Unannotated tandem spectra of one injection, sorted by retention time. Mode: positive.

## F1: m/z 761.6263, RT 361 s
703.570 999
184.073 329

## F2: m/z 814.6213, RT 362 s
756.550 999
184.073 136

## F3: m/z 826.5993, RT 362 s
768.547 999
826.594 453
184.073 132

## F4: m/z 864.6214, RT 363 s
806.565 999
864.615 167
184.073 103

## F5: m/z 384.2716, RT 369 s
367.267 999
375.264 588
367.365 313
366.217 243
162.946 220
309.204 191
233.174 166
381.146 142
180.954 122
324.153 98
309.193 96
157.127 91
118.921 79
59.049 77

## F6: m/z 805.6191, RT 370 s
184.072 999
746.473 311
782.565 253
622.482 248
621.480 74
745.475 66
600.500 52
645.497 38
784.570 32
645.469 32
732.548 31

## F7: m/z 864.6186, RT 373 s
806.564 999
864.618 119
184.074 104

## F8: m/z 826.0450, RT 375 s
826.035 999
184.073 168
550.321 117
807.567 79
806.563 77
697.923 53
478.336 45
623.511 37
463.333 35
697.420 33
661.943 23
624.496 23
808.556 22
533.803 17

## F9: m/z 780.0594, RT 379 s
759.569 999
758.565 698
184.073 475
760.571 448
185.076 52

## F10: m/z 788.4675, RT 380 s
782.561 999
783.571 955
758.568 873
759.561 859
184.072 802
784.564 376
760.575 327
186.081 75
185.074 63
783.615 41
647.494 40
776.583 35
502.325 28
781.541 27

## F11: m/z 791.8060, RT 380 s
783.567 999
782.564 946
184.073 285
784.570 132
758.563 102
759.567 62
185.076 21

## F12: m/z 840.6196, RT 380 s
782.564 999
840.614 155
184.073 114

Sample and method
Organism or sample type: Homo sapiens
Sample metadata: material: serum; method: positive mode; clinical group: stopped therapy within 6 months due to arthralgia; time: baseline; treatment: before aromatase inhibitor therapy
Dataset: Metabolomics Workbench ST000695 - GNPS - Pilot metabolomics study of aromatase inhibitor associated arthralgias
